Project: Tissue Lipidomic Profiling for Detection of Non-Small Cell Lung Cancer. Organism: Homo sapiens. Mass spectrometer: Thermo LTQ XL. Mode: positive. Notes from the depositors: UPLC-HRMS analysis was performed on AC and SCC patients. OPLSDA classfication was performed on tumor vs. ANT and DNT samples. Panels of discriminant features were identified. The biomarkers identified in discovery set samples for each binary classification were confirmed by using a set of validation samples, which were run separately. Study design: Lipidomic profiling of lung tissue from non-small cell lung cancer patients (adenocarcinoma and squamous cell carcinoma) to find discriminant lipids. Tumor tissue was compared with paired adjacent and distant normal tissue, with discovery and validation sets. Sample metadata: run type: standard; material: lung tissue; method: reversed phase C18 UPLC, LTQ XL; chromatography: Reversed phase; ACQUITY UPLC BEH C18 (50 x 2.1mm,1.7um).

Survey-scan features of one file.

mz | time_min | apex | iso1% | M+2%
633.506 | 5.91 | 1.3e5 | - | -
394.352 | 5.91 | 1.3e5 | - | -
353.324 | 5.91 | 1.3e5 | - | -
135.055 | 5.93 | 2.6e5 | - | -
174.103 | 5.93 | 2.3e5 | - | -
458.280 | 5.93 | 2.1e5 | - | -
154.005 | 5.93 | 1.3e5 | - | -
150.091 | 5.95 | 1.8e5 | - | -
246.243 | 5.95 | 1.4e5 | - | -
360.323 | 5.95 | 1.3e5 | - | -
129.066 | 5.95 | 1.3e5 | - | -
383.077 | 5.95 | 1.1e5 | - | -
283.263 | 5.97 | 1.7e5 | - | -
285.334 | 5.97 | 1.6e5 | - | -
278.269 | 5.97 | 1.5e5 | - | -
328.284 | 5.97 | 1.4e5 | - | -
211.133 | 5.97 | 1.4e5 | - | -
502.316 | 5.99 | 1.6e5 | - | -
113.060 | 5.99 | 1.4e5 | - | -
420.214 | 5.99 | 1.4e5 | - | -
103.076 | 5.99 | 1.2e5 | - | -
187.123 | 6.01 | 2.0e5 | - | -
614.887 | 6.01 | 1.5e5 | - | -
703.573 | 6.01 | 1.4e5 | - | -
153.139 | 6.03 | 1.9e5 | - | -
399.236 | 6.03 | 1.9e5 | - | -
760.608 | 6.03 | 1.5e5 | - | -
311.164 | 6.03 | 1.4e5 | - | -
175.087 | 6.03 | 1.4e5 | - | -
355.284 | 6.03 | 1.3e5 | - | -
158.081 | 6.03 | 1.2e5 | - | -
613.595 | 6.05 | 2.8e5 | - | -
123.081 | 6.05 | 1.5e5 | - | -
392.287 | 6.05 | 1.4e5 | - | -
331.340 | 6.05 | 1.4e5 | - | -
437.193 | 6.07 | 1.8e5 | - | -
256.227 | 6.07 | 1.6e5 | - | -
139.075 | 6.07 | 1.5e5 | - | -
281.247 | 6.07 | 1.4e5 | - | -
268.227 | 6.07 | 1.4e5 | - | -
241.180 | 6.09 | 1.7e5 | - | -
217.108 | 6.09 | 1.6e5 | - | -
115.095 | 6.09 | 1.2e5 | - | -
147.117 | 6.10 | 1.7e5 | - | -
167.118 | 6.10 | 1.5e5 | - | -
246.101 | 6.10 | 1.5e5 | - | -
113.108 | 6.12 | 1.8e5 | - | -
445.212 | 6.12 | 1.6e5 | - | -
555.171 | 6.12 | 1.5e5 | - | -
181.097 | 6.12 | 1.5e5 | - | -
183.102 | 6.12 | 1.2e5 | - | -
139.988 | 6.14 | 1.8e5 | - | -
132.138 | 6.14 | 1.6e5 | - | -
159.102 | 6.14 | 1.5e5 | - | -
151.035 | 6.14 | 1.3e5 | - | -
129.066 | 6.14 | 1.2e5 | - | -
630.618 | 6.16 | 1.9e5 | - | -
172.087 | 6.16 | 1.7e5 | - | -
486.390 | 6.16 | 1.6e5 | - | -
146.081 | 6.16 | 1.3e5 | - | -
183.138 | 6.16 | 1.3e5 | - | -
451.322 | 6.18 | 2.1e5 | - | -
227.128 | 6.18 | 1.4e5 | - | -
182.092 | 6.20 | 1.4e5 | - | -
182.118 | 6.20 | 1.4e5 | - | -
176.107 | 6.20 | 1.3e5 | - | -
181.122 | 6.22 | 1.6e5 | - | -
135.102 | 6.22 | 1.6e5 | - | -
339.289 | 6.22 | 1.3e5 | - | -
786.532 | 6.22 | 1.2e5 | - | -
169.133 | 6.22 | 1.2e5 | - | -
520.333 | 6.24 | 1.9e5 | - | -
121.086 | 6.24 | 1.7e5 | - | -
172.097 | 6.24 | 1.4e5 | - | -
179.093 | 6.24 | 1.4e5 | - | -
242.211 | 6.24 | 1.4e5 | - | -
325.113 | 6.24 | 1.4e5 | - | -
213.113 | 6.24 | 1.1e5 | - | -
145.105 | 6.26 | 2.7e5 | - | -
237.185 | 6.26 | 1.8e5 | - | -
180.102 | 6.26 | 1.8e5 | - | -
294.243 | 6.26 | 1.7e5 | - | -
175.087 | 6.26 | 1.7e5 | - | -
158.071 | 6.26 | 1.6e5 | - | -
152.107 | 6.26 | 1.5e5 | - | -
255.232 | 6.26 | 1.4e5 | - | -
555.171 | 6.26 | 1.4e5 | - | -
313.366 | 6.26 | 1.2e5 | - | -
731.626 | 6.28 | 2.6e5 | - | -
570.861 | 6.28 | 1.7e5 | - | -
168.102 | 6.30 | 1.7e5 | - | -
166.123 | 6.30 | 1.7e5 | - | -
174.112 | 6.30 | 1.4e5 | - | -
229.144 | 6.34 | 1.3e5 | - | -
164.082 | 6.36 | 3.3e5 | - | -
137.082 | 6.36 | 2.8e5 | - | -
212.118 | 6.36 | 1.8e5 | - | -
246.101 | 6.36 | 1.7e5 | - | -
184.170 | 6.36 | 1.5e5 | - | -
350.326 | 6.36 | 1.3e5 | - | -
208.039 | 6.38 | 2.3e5 | - | -
179.093 | 6.38 | 1.6e5 | - | -
181.108 | 6.38 | 1.5e5 | - | -
283.190 | 6.38 | 1.5e5 | - | -
213.113 | 6.38 | 1.2e5 | - | -
526.333 | 6.40 | 1.9e5 | - | -
184.133 | 6.40 | 1.4e5 | - | -
278.248 | 6.40 | 1.3e5 | - | -
420.214 | 6.40 | 1.3e5 | - | -
460.269 | 6.40 | 1.3e5 | - | -
495.332 | 6.40 | 1.1e5 | - | -
710.592 | 6.42 | 1.9e5 | - | -
652.570 | 6.42 | 1.6e5 | - | -
256.300 | 6.42 | 1.3e5 | - | -
394.353 | 6.42 | 1.3e5 | - | -
300.290 | 6.44 | 1.8e5 | - | -
167.118 | 6.44 | 1.4e5 | - | -
205.108 | 6.44 | 1.3e5 | - | -
758.564 | 6.46 | 2.2e5 | - | -
341.305 | 6.46 | 1.9e5 | - | -
181.122 | 6.46 | 1.8e5 | - | -
139.123 | 6.46 | 1.6e5 | - | -
132.138 | 6.46 | 1.5e5 | - | -
176.118 | 6.48 | 2.0e5 | - | -
176.082 | 6.48 | 1.9e5 | - | -
446.253 | 6.48 | 1.6e5 | - | -
114.055 | 6.48 | 1.4e5 | - | -
181.097 | 6.48 | 1.3e5 | - | -
257.211 | 6.48 | 1.2e5 | - | -
100.076 | 6.50 | 1.9e5 | - | -
518.493 | 6.50 | 1.5e5 | - | -
387.180 | 6.50 | 1.5e5 | - | -
121.076 | 6.50 | 1.5e5 | - | -
363.329 | 6.50 | 1.3e5 | - | -
720.632 | 6.52 | 2.6e5 | - | -
129.066 | 6.52 | 1.6e5 | - | -
121.086 | 6.52 | 1.5e5 | - | -
197.154 | 6.52 | 1.5e5 | - | -
170.154 | 6.54 | 1.5e5 | - | -
188.128 | 6.56 | 1.8e5 | - | -
451.322 | 6.56 | 1.3e5 | - | -
135.092 | 6.57 | 2.5e5 | - | -
356.316 | 6.57 | 1.6e5 | - | -
724.663 | 6.57 | 1.5e5 | - | -
135.102 | 6.57 | 1.5e5 | - | -
157.097 | 6.57 | 1.3e5 | - | -
556.442 | 6.59 | 2.0e5 | - | -
101.071 | 6.59 | 1.6e5 | - | -
410.347 | 6.59 | 1.5e5 | - | -
496.420 | 6.59 | 1.4e5 | - | -
526.333 | 6.61 | 2.0e5 | - | -
181.108 | 6.61 | 1.6e5 | - | -
281.247 | 6.61 | 1.6e5 | - | -
693.613 | 6.63 | 2.2e5 | - | -
222.134 | 6.63 | 1.8e5 | - | -
283.263 | 6.63 | 1.6e5 | - | -
277.216 | 6.63 | 1.6e5 | - | -
392.287 | 6.63 | 1.6e5 | - | -
564.359 | 6.63 | 1.4e5 | - | -
294.243 | 6.65 | 1.6e5 | - | -
339.289 | 6.67 | 1.7e5 | - | -
745.505 | 6.67 | 1.6e5 | - | -
504.320 | 6.67 | 1.5e5 | - | -
328.284 | 6.67 | 1.5e5 | - | -
145.076 | 6.67 | 1.4e5 | - | -
600.468 | 6.67 | 1.2e5 | - | -
380.337 | 6.69 | 1.8e5 | - | -
279.093 | 6.69 | 1.6e5 | - | -
205.108 | 6.69 | 1.4e5 | - | -
161.071 | 6.69 | 1.4e5 | - | -
285.334 | 6.69 | 1.2e5 | - | -
249.185 | 6.71 | 1.4e5 | - | -
360.324 | 6.73 | 1.4e5 | - | -
488.394 | 6.75 | 1.9e5 | - | -
237.185 | 6.75 | 1.5e5 | - | -
168.102 | 6.77 | 1.7e5 | - | -
154.086 | 6.77 | 1.7e5 | - | -
745.641 | 6.77 | 1.5e5 | - | -
242.284 | 6.77 | 1.3e5 | - | -
227.128 | 6.77 | 1.3e5 | - | -
197.154 | 6.77 | 1.2e5 | - | -
341.305 | 6.79 | 1.7e5 | - | -
724.663 | 6.79 | 1.6e5 | - | -
658.410 | 6.79 | 1.6e5 | - | -
152.118 | 6.79 | 1.4e5 | - | -
182.092 | 6.79 | 1.3e5 | - | -
297.262 | 6.81 | 1.8e5 | - | -
677.582 | 6.81 | 1.8e5 | - | -
470.440 | 6.81 | 1.7e5 | - | -
149.107 | 6.81 | 1.4e5 | - | -
494.368 | 6.83 | 2.3e5 | - | -
223.118 | 6.83 | 1.8e5 | - | -
387.180 | 6.83 | 1.6e5 | - | -
313.366 | 6.83 | 1.6e5 | - | -
242.211 | 6.83 | 1.3e5 | - | -
193.108 | 6.83 | 1.2e5 | - | -
146.117 | 6.85 | 1.6e5 | - | -
211.133 | 6.85 | 1.5e5 | - | -
727.464 | 6.85 | 1.3e5 | - | -
451.322 | 6.87 | 1.7e5 | - | -
